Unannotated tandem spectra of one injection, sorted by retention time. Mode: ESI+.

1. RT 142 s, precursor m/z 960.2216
339.1836:55 340.1877:8 341.1980:15 342.2024:4 343.2094:7 358.1917:3 622.0266:4 623.0287:4 644.0109:100 645.0178:21

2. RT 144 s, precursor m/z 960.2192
337.1764:4 339.1827:72 339.2760:4 340.1852:7 341.1975:40 342.2017:7 357.1975:15 566.7422:4 644.0106:100 645.0126:13

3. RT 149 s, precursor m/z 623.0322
269.9235:5 289.9308:6 331.9429:12 351.9510:7 353.9470:4 373.9566:4 393.9638:22 413.9698:13 415.9656:11 455.9825:17 457.9785:6 475.9903:23 477.9856:35 478.9868:4 540.0040:90 541.0060:11 558.0151:29 623.0322:100

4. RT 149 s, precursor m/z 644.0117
492.8658:4 500.8009:5 501.2992:4 540.0139:4 541.9964:5 602.0214:44 603.0236:9 619.9529:5 622.0196:5 623.0295:5 644.0104:100

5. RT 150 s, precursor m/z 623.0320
289.9299:6 331.9440:9 351.9507:7 353.9456:4 393.9632:20 413.9708:11 415.9661:11 455.9842:15 457.9775:5 475.9904:16 477.9851:29 478.9863:4 540.0040:82 541.0065:9 558.0156:26 623.0322:100

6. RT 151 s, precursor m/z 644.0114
90.9455:5 327.2115:5 500.8414:5 582.0178:8 602.0256:43 603.0206:8 622.0266:8 637.9706:5 644.0131:100

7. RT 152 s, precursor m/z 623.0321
269.9224:4 289.9303:5 331.9427:9 351.9510:6 393.9636:16 413.9691:11 415.9661:11 455.9828:14 457.9782:5 475.9890:17 477.9856:31 540.0037:79 541.0053:9 558.0148:26 623.0321:100

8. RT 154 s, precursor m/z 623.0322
269.9228:4 289.9298:6 290.9145:4 331.9438:11 351.9504:7 353.9471:4 393.9640:18 413.9720:11 415.9670:11 455.9825:16 457.9789:6 475.9903:19 477.9851:32 478.9822:4 540.0045:86 541.0059:10 558.0164:26 623.0320:100

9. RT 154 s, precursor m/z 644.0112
325.1683:5 540.0074:11 582.0146:11 602.0225:69 603.0369:8 619.9592:5 622.0367:17 639.9687:7 644.0110:100

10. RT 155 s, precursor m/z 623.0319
289.9304:5 331.9437:10 351.9506:7 353.9471:4 393.9632:19 395.9572:4 413.9693:12 415.9666:11 455.9816:17 457.9798:6 475.9897:18 477.9850:33 540.0039:83 541.0064:10 558.0143:27 623.0319:100

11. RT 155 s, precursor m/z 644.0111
432.9736:6 461.8174:5 477.9916:5 518.0134:10 576.9411:5 602.0207:32 603.0272:10 617.9680:5 622.0367:12 644.0134:100

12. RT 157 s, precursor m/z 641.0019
226.9382:14 378.1147:10 442.9312:13 482.8062:14 602.0194:100 622.0228:26

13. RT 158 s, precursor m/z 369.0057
100.9384:69 140.0398:56 232.9093:55 240.9124:56 247.9115:98 270.9584:100 286.8895:61 292.8979:54 294.9247:50 297.9806:76

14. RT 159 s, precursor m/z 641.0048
325.2066:11 416.9364:11 455.9905:9 540.0041:12 602.0198:100 603.0187:27 604.0284:9 622.0284:12

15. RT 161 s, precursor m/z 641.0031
325.2031:9 602.0253:100 603.0208:14 622.0269:14 641.0035:17

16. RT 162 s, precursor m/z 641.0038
455.9879:12 518.0142:14 582.0154:23 602.0214:100 603.0188:21 622.0268:21 640.9979:42

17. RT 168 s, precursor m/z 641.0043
271.1170:12 307.0965:31 309.0949:11 339.1823:15 342.8926:9 353.1670:9 355.1658:9 357.1942:10 366.8719:10 500.8243:9 602.0201:100 603.0243:13 622.0316:13

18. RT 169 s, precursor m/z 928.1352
271.1158:5 307.0954:100 308.0984:19 309.0923:28 310.0934:5 644.0135:4

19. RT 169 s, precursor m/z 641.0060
307.0935:35 308.0951:8 355.1801:21 357.1917:13 527.8821:7 602.0223:100 603.0256:16 622.0244:18 641.0017:10

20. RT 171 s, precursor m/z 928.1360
271.1153:5 307.0949:100 308.0964:16 309.0934:22 310.1022:4 644.0056:10

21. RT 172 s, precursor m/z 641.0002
341.1941:17 353.0488:14 582.0144:14 602.0253:100 622.0316:18 640.9991:25

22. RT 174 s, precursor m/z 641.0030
236.9041:10 325.2032:9 335.2113:8 434.8588:8 478.8832:8 582.0300:15 602.0224:100 603.0309:13 622.0267:11 640.9988:13

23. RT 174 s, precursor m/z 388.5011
105.0020:100 105.0392:15 106.0075:8 121.0362:88 122.0386:8 133.0074:7 148.0509:17 184.9344:5 188.8963:4 212.9719:4 242.1015:98 243.1026:25 294.8896:4 368.0241:4

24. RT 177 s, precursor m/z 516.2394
150.0663:78 151.0691:10 304.1263:12 308.1166:48 309.1183:12 333.1417:8 355.1551:20 375.6663:7 435.6925:8 448.6958:8 451.1754:9 457.6943:9 485.2191:13 494.2237:9 507.2326:31 507.7304:17 508.2344:14 516.2395:100

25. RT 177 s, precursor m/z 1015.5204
516.2382:4 516.7368:3 578.7585:2 622.0318:3 644.0113:4 739.3676:2 971.4965:6 997.5120:3 998.5085:2 1012.4880:5 1013.4543:2 1015.5182:100

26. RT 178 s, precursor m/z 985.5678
150.0664:44 151.0694:6 168.0795:9 295.1515:9 308.1489:7 334.1668:39 352.1765:39 353.1797:11 386.1999:100 387.2042:27 417.2027:4 420.1852:13 447.2535:5 465.2662:44 466.2706:13 731.4411:4 759.4301:8 872.4858:4

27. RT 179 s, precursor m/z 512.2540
140.0821:11 150.0654:41 151.0696:8 168.0797:8 274.1308:23 308.1232:10 309.1203:8 329.1591:8 351.1754:9 454.2180:7 490.2345:7 490.7354:6 494.2393:6 503.2465:13 503.7568:9 505.2250:7 507.2324:8 512.2539:100

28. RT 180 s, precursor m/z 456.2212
140.0416:1 186.0562:1 248.0824:1 269.1497:1 291.1339:35 292.1366:8 309.1525:2 309.8385:1 335.1239:8 456.2208:100

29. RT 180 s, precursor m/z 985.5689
150.0669:41 168.0786:14 243.0979:9 269.1361:6 295.1531:9 334.1676:34 335.1735:7 352.1786:30 353.1829:9 363.1993:6 386.1990:100 387.2043:24 420.1856:22 435.2186:7 465.2661:45 466.2713:6 759.4398:8 971.4967:6

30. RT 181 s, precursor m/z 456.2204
162.8948:5 188.8957:5 291.1312:33 292.1403:13 309.1429:6 378.8055:4 456.2226:100

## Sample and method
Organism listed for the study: Rivulariaceae
Acquired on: maXis
Method: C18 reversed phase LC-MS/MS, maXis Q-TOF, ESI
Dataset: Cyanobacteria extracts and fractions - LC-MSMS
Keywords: Rivulariaceae, Cyanobacteria
Repository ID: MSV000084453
